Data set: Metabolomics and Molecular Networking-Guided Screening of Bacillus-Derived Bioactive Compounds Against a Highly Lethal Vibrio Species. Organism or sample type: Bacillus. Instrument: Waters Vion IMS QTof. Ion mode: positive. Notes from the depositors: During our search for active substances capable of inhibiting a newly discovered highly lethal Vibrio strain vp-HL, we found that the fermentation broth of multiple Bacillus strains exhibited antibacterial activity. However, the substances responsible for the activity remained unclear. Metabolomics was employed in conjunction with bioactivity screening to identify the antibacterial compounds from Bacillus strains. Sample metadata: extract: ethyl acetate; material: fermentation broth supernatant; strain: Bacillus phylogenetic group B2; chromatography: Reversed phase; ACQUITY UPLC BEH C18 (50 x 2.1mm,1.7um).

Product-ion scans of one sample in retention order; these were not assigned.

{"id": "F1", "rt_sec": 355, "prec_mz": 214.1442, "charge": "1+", "peakList": [[72.081, 62], [156.034, 24], [186.149, 100]]}

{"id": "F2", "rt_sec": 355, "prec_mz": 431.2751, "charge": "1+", "peakList": [[72.081, 6], [156.034, 2], [186.149, 9], [242.107, 2], [254.137, 21], [276.119, 3], [300.290, 4], [354.189, 100]]}

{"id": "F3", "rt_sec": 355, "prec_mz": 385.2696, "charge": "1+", "peakList": [[72.081, 6], [156.034, 2], [186.149, 9], [254.137, 21], [276.119, 3], [300.290, 4], [354.189, 100]]}

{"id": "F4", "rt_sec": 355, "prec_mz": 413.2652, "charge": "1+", "peakList": [[72.081, 6], [156.034, 2], [186.149, 9], [242.107, 2], [254.137, 21], [276.119, 3], [300.290, 4], [354.189, 100]]}

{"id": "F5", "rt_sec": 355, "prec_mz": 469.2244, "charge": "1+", "peakList": [[72.081, 6], [156.034, 2], [186.149, 9], [242.107, 2], [254.137, 21], [276.119, 3], [354.189, 100], [453.257, 19]]}

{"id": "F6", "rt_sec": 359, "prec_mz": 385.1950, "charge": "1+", "peakList": [[151.033, 100], [299.122, 25]]}

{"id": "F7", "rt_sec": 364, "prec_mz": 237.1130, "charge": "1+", "peakList": [[209.119, 100]]}

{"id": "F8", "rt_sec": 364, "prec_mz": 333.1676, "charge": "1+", "peakList": [[209.119, 100]]}

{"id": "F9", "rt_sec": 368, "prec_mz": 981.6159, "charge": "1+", "peakList": [[359.193, 24], [492.402, 10], [508.380, 18], [623.407, 13], [638.370, 16], [651.419, 50], [667.396, 100], [682.368, 13], [689.379, 21], [695.393, 10]]}

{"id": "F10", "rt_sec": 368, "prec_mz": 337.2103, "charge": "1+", "peakList": [[238.149, 2], [293.208, 7], [309.186, 43], [313.208, 1], [315.204, 2], [320.184, 13], [325.157, 12], [329.155, 1], [337.211, 100]]}

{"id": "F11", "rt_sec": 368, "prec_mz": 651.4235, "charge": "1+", "peakList": [[293.208, 7], [309.186, 43], [315.204, 2], [320.184, 13], [337.211, 100], [359.193, 24], [364.246, 11], [492.402, 15], [508.380, 5], [524.352, 4]]}

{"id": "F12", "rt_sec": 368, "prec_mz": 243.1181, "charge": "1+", "peakList": [[109.991, 7], [222.170, 12], [236.133, 7], [237.153, 9], [238.149, 100]]}

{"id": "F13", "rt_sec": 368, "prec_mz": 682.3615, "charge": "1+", "peakList": [[293.208, 17], [309.186, 100], [320.184, 31], [325.157, 27], [359.193, 55], [364.246, 27], [411.205, 18], [492.402, 36], [508.380, 11], [673.402, 16]]}

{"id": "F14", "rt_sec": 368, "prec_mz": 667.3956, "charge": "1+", "peakList": [[200.202, 14], [220.155, 3], [222.170, 4], [238.149, 41], [262.149, 4], [280.159, 7], [291.175, 13], [309.186, 100], [313.179, 3], [353.175, 4]]}

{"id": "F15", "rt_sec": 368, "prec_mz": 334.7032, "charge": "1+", "peakList": [[222.170, 12], [237.153, 9], [238.149, 98], [250.150, 7], [264.165, 42], [275.197, 14], [280.159, 15], [291.175, 31], [293.208, 36], [309.186, 100]]}

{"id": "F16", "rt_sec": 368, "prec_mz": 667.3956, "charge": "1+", "peakList": [[293.208, 7], [309.186, 43], [320.184, 13], [325.157, 12], [337.211, 100], [359.193, 24], [364.246, 11], [411.205, 8], [492.402, 15], [508.380, 5]]}

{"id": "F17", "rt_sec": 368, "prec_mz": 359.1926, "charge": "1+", "peakList": [[222.170, 14], [250.150, 15], [264.165, 80], [275.197, 11], [280.159, 22], [294.210, 10], [315.204, 100], [325.157, 21], [345.187, 19], [353.175, 36]]}

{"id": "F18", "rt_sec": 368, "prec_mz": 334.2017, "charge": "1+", "peakList": [[222.170, 12], [237.153, 9], [238.149, 98], [250.150, 7], [264.165, 42], [275.197, 14], [280.159, 15], [291.175, 31], [293.208, 36], [309.186, 100]]}

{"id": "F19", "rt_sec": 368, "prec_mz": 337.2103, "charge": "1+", "peakList": [[200.202, 14], [222.170, 4], [238.149, 41], [250.150, 4], [262.149, 4], [264.165, 24], [280.159, 7], [291.175, 13], [309.186, 100], [315.204, 30]]}

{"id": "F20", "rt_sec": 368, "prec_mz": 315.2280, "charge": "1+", "peakList": [[200.202, 14], [222.170, 4], [238.149, 41], [262.149, 4], [264.165, 24], [275.197, 3], [280.159, 7], [291.175, 13], [309.186, 100], [313.179, 3]]}

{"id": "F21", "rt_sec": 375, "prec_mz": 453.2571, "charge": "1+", "peakList": [[240.120, 14], [340.174, 100], [453.258, 19]]}

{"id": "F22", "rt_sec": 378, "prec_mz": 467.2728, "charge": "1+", "peakList": [[254.137, 21], [354.190, 100], [368.205, 16], [467.272, 26]]}

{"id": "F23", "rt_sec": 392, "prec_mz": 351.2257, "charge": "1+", "peakList": [[252.164, 100], [323.199, 83], [329.219, 87]]}

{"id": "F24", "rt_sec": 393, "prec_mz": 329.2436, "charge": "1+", "peakList": [[252.164, 72], [312.102, 100], [323.199, 60]]}

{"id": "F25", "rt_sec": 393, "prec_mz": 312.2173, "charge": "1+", "peakList": [[252.164, 100]]}

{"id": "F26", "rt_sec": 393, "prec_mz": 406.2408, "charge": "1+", "peakList": [[271.151, 100]]}

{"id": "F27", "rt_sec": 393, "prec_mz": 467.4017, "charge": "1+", "peakList": [[72.080, 4], [186.150, 9], [254.137, 19], [276.119, 4], [354.190, 100]]}

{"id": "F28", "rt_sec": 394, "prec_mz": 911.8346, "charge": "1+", "peakList": [[186.150, 3], [214.145, 2], [314.197, 3], [354.190, 4], [399.285, 5], [445.292, 2], [467.274, 100], [483.241, 4], [489.255, 10]]}

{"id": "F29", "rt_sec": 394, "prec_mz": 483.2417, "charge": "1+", "peakList": [[156.034, 92], [186.150, 34], [206.085, 18], [208.102, 12], [242.107, 96], [252.092, 38], [270.102, 100], [271.151, 15], [369.172, 25], [483.241, 88]]}

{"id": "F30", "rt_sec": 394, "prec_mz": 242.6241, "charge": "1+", "peakList": [[108.012, 100], [110.027, 68]]}

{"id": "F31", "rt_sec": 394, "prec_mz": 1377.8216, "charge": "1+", "peakList": [[399.285, 11], [427.281, 5], [445.292, 14], [467.274, 100], [483.241, 4], [489.255, 18], [911.547, 8], [933.539, 32], [949.503, 7], [955.522, 14]]}

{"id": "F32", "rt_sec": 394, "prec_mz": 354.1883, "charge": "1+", "peakList": [[244.106, 28], [271.105, 100], [273.157, 20]]}

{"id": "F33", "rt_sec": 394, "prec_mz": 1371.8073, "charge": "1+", "peakList": [[399.285, 11], [427.281, 5], [445.292, 14], [467.274, 100], [489.255, 18], [911.547, 8], [927.523, 20], [933.539, 32], [949.503, 7], [955.522, 14]]}

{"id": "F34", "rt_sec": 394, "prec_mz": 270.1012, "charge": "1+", "peakList": [[108.012, 100], [110.027, 68]]}

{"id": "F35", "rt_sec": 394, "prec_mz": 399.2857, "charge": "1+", "peakList": [[72.080, 8], [186.150, 67], [214.145, 50], [232.155, 5], [254.137, 7], [270.102, 3], [314.197, 72], [354.190, 100], [385.146, 4]]}

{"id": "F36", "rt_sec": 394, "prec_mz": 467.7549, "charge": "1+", "peakList": [[72.080, 4], [186.150, 9], [254.137, 19], [276.119, 4], [354.190, 100]]}

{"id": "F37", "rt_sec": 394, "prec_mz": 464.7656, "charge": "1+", "peakList": [[156.034, 92], [170.050, 10], [186.150, 34], [206.085, 18], [242.107, 96], [252.092, 38], [270.102, 100], [271.151, 15], [291.192, 11], [369.172, 25]]}

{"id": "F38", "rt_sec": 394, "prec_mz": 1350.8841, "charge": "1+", "peakList": [[399.285, 11], [427.281, 5], [445.292, 14], [467.274, 100], [483.241, 4], [489.255, 18], [911.547, 8], [933.539, 32], [949.503, 7], [955.522, 14]]}

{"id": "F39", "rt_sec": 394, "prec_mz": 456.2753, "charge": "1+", "peakList": [[110.027, 10], [156.034, 100], [206.085, 20], [210.130, 7], [244.089, 9], [252.092, 41], [271.151, 16], [291.192, 12], [339.138, 10], [369.172, 28]]}

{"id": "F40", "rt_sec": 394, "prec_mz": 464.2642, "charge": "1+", "peakList": [[156.034, 92], [170.050, 10], [186.150, 34], [206.085, 18], [242.107, 96], [252.092, 38], [270.102, 100], [271.151, 15], [291.192, 11], [369.172, 25]]}

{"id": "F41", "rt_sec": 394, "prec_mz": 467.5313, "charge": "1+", "peakList": [[72.080, 4], [186.150, 9], [254.137, 19], [276.119, 4], [354.190, 100]]}

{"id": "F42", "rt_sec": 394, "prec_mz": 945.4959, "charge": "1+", "peakList": [[186.150, 3], [314.197, 3], [354.190, 4], [399.285, 5], [445.292, 2], [467.274, 100], [483.241, 4], [489.255, 10], [911.547, 5], [927.523, 6]]}

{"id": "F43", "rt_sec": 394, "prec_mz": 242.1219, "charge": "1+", "peakList": [[108.012, 100], [110.027, 68]]}

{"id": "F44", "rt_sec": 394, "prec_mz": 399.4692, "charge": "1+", "peakList": [[72.080, 4], [186.150, 9], [254.137, 19], [276.119, 4], [354.190, 100]]}

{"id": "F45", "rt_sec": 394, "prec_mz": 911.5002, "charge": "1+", "peakList": [[186.150, 3], [214.145, 2], [314.197, 3], [354.190, 4], [399.285, 5], [445.292, 2], [467.274, 100], [483.241, 4], [489.255, 10]]}

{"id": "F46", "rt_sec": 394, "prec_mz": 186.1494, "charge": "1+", "peakList": [[72.080, 12], [186.150, 100]]}

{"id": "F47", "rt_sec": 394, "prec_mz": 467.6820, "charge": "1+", "peakList": [[72.080, 4], [186.150, 9], [254.137, 19], [276.119, 4], [354.190, 100]]}

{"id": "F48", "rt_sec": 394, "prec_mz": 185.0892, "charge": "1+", "peakList": [[108.012, 100], [110.027, 68]]}

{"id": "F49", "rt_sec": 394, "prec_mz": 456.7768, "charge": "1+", "peakList": [[110.027, 10], [156.034, 100], [206.085, 20], [210.130, 7], [244.089, 9], [252.092, 41], [271.151, 16], [291.192, 12], [339.138, 10], [369.172, 28]]}

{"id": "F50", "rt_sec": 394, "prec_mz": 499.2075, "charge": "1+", "peakList": [[156.034, 92], [186.150, 34], [206.085, 18], [208.102, 12], [242.107, 96], [252.092, 38], [270.102, 100], [271.151, 15], [369.172, 25], [483.241, 88]]}

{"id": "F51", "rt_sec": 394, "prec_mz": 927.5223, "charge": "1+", "peakList": [[270.102, 40], [314.197, 8], [399.285, 9], [464.266, 9], [469.279, 9], [483.241, 100], [505.228, 10], [545.213, 7], [911.547, 26], [927.523, 96]]}

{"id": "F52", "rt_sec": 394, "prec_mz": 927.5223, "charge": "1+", "peakList": [[55.054, 3], [72.080, 22], [186.150, 48], [254.137, 100], [270.102, 6], [354.143, 3], [483.241, 25], [927.523, 11]]}

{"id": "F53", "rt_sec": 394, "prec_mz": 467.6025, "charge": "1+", "peakList": [[72.080, 4], [186.150, 9], [254.137, 19], [276.119, 4], [354.190, 100]]}

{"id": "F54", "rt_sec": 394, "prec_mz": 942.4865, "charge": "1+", "peakList": [[186.150, 3], [214.145, 2], [314.197, 3], [399.285, 5], [445.292, 2], [467.274, 100], [483.241, 4], [489.255, 10], [911.547, 5], [927.523, 6]]}

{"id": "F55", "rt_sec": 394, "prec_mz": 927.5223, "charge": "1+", "peakList": [[186.150, 3], [314.197, 3], [354.190, 4], [399.285, 5], [445.292, 2], [467.274, 100], [483.241, 4], [489.255, 10], [911.547, 5], [927.523, 6]]}

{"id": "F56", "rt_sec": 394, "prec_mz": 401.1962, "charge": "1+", "peakList": [[108.012, 100], [110.027, 68]]}

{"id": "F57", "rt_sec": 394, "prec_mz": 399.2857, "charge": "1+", "peakList": [[72.080, 4], [186.150, 9], [254.137, 19], [276.119, 4], [354.190, 100]]}

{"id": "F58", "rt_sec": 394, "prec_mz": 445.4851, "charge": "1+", "peakList": [[72.080, 4], [186.150, 9], [254.137, 19], [276.119, 4], [354.190, 100]]}

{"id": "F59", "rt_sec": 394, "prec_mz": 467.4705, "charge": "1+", "peakList": [[72.080, 4], [186.150, 9], [254.137, 19], [276.119, 4], [354.190, 100]]}

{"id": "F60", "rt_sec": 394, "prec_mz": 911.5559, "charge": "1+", "peakList": [[186.150, 3], [214.145, 2], [314.197, 3], [354.190, 4], [399.285, 5], [445.292, 2], [467.274, 100], [483.241, 4], [489.255, 10], [911.547, 5]]}

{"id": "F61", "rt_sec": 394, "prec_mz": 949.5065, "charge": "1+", "peakList": [[214.145, 21], [314.197, 30], [399.285, 47], [427.281, 11], [445.292, 24], [489.255, 100], [911.547, 55], [933.539, 12], [943.494, 13], [949.503, 11]]}

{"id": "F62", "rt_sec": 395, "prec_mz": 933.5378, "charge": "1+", "peakList": [[186.150, 28], [214.145, 21], [314.197, 30], [399.285, 47], [445.292, 24], [483.241, 38], [489.255, 100], [911.547, 55], [927.523, 63], [933.539, 12]]}

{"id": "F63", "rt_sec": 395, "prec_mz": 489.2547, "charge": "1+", "peakList": [[72.080, 4], [186.150, 9], [254.137, 19], [276.119, 4], [354.190, 100], [467.274, 29], [489.255, 6]]}

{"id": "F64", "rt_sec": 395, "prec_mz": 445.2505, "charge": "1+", "peakList": [[72.080, 4], [186.150, 9], [254.137, 19], [276.119, 4], [354.190, 100]]}

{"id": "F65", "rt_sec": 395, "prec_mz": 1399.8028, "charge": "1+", "peakList": [[467.234, 4], [505.228, 3], [911.547, 25], [929.528, 2], [933.539, 100], [949.503, 23], [955.522, 45], [964.469, 6], [986.454, 3]]}

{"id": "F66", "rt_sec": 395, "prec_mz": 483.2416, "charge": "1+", "peakList": [[72.080, 4], [186.150, 9], [254.137, 19], [276.119, 4], [354.190, 100], [467.274, 29]]}

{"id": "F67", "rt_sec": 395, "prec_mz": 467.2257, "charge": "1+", "peakList": [[72.080, 4], [186.150, 9], [254.137, 19], [276.119, 4], [354.190, 100]]}

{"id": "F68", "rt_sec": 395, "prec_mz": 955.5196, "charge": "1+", "peakList": [[186.150, 28], [214.145, 21], [314.197, 30], [399.285, 47], [445.292, 24], [483.241, 38], [489.255, 100], [911.547, 55], [927.523, 63], [955.522, 52]]}

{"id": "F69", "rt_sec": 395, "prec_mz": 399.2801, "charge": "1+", "peakList": [[72.080, 4], [186.150, 9], [254.137, 19], [276.119, 4], [354.190, 100]]}

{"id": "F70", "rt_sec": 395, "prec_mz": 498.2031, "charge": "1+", "peakList": [[72.080, 4], [186.150, 9], [254.137, 19], [276.119, 4], [354.190, 100], [467.274, 29], [489.255, 6]]}

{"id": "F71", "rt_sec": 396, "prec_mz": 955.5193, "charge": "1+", "peakList": [[270.102, 42], [314.197, 9], [464.266, 9], [483.741, 8], [485.245, 8], [505.228, 15], [545.213, 7], [927.523, 100], [949.503, 37], [951.511, 8]]}

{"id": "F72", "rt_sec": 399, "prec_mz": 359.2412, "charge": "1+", "peakList": [[359.242, 100]]}

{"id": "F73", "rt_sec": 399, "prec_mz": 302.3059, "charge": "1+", "peakList": [[268.264, 100], [302.306, 16]]}

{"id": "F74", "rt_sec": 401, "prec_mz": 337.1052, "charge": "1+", "peakList": [[277.255, 100]]}

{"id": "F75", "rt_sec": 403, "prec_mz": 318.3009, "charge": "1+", "peakList": [[270.279, 100]]}

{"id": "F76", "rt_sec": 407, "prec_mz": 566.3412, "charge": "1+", "peakList": [[186.149, 30], [354.189, 47], [421.263, 11], [467.274, 94], [566.342, 100]]}

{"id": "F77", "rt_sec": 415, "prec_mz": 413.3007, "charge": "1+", "peakList": [[72.081, 8], [186.149, 12], [238.142, 12], [254.105, 4], [254.136, 18], [276.120, 4], [338.194, 70], [368.204, 100]]}

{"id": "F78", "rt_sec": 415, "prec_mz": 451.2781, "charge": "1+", "peakList": [[72.081, 8], [186.149, 12], [238.142, 12], [254.136, 18], [338.194, 70], [368.204, 100], [451.278, 15]]}

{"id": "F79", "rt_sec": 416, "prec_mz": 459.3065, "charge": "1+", "peakList": [[72.081, 8], [186.149, 12], [238.142, 12], [254.105, 4], [254.136, 18], [276.120, 4], [338.194, 70], [368.204, 100], [451.278, 15]]}

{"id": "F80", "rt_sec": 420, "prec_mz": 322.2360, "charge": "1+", "peakList": [[98.984, 100]]}

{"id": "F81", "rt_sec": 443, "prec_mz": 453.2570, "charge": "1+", "peakList": [[151.033, 100], [367.184, 32]]}

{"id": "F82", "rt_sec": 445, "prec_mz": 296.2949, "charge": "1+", "peakList": [[296.295, 100]]}

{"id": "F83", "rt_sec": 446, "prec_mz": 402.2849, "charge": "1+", "peakList": [[296.295, 100], [312.327, 10]]}

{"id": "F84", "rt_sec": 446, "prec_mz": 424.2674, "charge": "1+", "peakList": [[296.295, 100], [312.327, 10], [424.266, 3]]}

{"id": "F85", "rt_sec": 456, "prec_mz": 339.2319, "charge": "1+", "peakList": [[283.170, 100]]}

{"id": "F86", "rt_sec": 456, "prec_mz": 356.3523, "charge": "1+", "peakList": [[338.341, 35], [356.353, 100]]}

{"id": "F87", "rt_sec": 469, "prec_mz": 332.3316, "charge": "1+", "peakList": [[240.269, 100]]}

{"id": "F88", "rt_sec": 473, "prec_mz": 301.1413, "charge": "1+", "peakList": [[301.142, 100]]}

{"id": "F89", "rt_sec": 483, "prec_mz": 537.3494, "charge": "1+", "peakList": [[424.268, 100], [537.352, 73]]}

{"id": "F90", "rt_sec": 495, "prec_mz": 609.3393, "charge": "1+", "peakList": [[177.127, 1], [605.424, 1], [609.340, 100]]}

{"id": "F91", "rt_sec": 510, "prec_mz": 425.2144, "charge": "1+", "peakList": [[365.192, 100]]}

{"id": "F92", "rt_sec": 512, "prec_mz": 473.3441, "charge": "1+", "peakList": [[429.319, 93], [473.345, 100]]}

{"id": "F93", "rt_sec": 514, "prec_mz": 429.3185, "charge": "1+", "peakList": [[385.292, 41], [429.319, 100]]}

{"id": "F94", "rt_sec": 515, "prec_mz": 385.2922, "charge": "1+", "peakList": [[385.292, 100]]}

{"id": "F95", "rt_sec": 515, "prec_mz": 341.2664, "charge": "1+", "peakList": [[283.170, 100]]}

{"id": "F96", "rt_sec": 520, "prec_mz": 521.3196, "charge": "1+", "peakList": [[151.033, 100], [521.322, 61]]}

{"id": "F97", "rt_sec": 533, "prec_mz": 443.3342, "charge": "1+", "peakList": [[399.309, 49], [443.335, 100]]}

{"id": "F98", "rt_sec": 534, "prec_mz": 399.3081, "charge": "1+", "peakList": [[399.309, 100]]}

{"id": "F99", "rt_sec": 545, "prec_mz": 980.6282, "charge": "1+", "peakList": [[441.271, 8], [536.372, 3], [554.381, 8], [635.432, 3], [653.422, 13], [671.435, 76], [882.569, 4], [952.633, 6], [962.619, 20], [980.629, 100]]}

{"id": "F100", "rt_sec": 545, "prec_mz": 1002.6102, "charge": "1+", "peakList": [[441.271, 3], [536.372, 1], [554.381, 3], [653.422, 5], [671.435, 31], [882.569, 1], [952.633, 2], [962.619, 8], [980.629, 41], [1002.611, 100]]}

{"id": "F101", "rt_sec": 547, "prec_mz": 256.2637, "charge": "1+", "peakList": [[256.265, 100]]}

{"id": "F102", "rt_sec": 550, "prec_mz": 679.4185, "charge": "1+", "peakList": [[267.122, 4], [323.187, 7], [415.177, 8], [463.184, 4], [471.240, 4], [489.180, 4], [527.303, 4], [679.418, 100]]}

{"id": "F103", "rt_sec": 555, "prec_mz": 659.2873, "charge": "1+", "peakList": [[527.189, 2], [583.246, 3], [585.534, 4], [608.427, 1], [613.567, 2], [637.306, 11], [638.309, 3], [659.287, 100]]}

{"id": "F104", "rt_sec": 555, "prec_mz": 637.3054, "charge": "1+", "peakList": [[282.278, 7], [337.025, 14], [393.086, 9], [439.206, 6], [469.118, 16], [525.180, 72], [581.243, 100], [583.246, 5], [631.539, 4]]}

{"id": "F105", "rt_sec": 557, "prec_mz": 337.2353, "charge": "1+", "peakList": [[165.126, 100]]}

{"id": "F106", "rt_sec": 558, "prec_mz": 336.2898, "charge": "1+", "peakList": [[165.126, 100]]}

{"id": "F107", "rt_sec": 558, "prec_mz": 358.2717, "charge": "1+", "peakList": [[165.126, 100]]}

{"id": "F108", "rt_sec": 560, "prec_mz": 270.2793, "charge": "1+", "peakList": [[270.279, 100]]}

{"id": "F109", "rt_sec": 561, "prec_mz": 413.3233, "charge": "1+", "peakList": [[149.022, 24], [413.324, 100]]}

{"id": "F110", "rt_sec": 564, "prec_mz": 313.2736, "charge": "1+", "peakList": [[295.194, 100]]}

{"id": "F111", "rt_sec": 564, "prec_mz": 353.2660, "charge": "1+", "peakList": [[295.194, 4], [296.296, 1], [301.141, 1], [308.295, 1], [313.273, 2], [353.266, 100]]}

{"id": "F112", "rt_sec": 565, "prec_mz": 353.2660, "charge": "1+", "peakList": [[252.878, 16], [295.194, 100], [324.327, 12]]}

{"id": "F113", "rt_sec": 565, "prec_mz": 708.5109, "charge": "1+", "peakList": [[295.194, 4], [353.266, 100], [413.267, 38], [415.234, 3], [495.266, 39], [551.329, 31], [607.391, 15], [659.568, 3], [663.455, 10], [685.437, 61]]}

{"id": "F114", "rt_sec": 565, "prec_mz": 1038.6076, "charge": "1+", "peakList": [[353.266, 28], [441.270, 3], [568.393, 3], [667.459, 3], [671.433, 21], [895.577, 3], [976.630, 7], [994.643, 36], [1016.625, 100], [1038.606, 19]]}

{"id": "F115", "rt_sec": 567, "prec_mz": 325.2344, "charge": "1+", "peakList": [[90.977, 100]]}

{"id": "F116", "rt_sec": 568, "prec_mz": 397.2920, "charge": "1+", "peakList": [[158.965, 100], [360.324, 42]]}

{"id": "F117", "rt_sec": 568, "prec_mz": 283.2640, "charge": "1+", "peakList": [[90.977, 100]]}

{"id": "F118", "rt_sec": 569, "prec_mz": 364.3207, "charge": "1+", "peakList": [[158.965, 100]]}
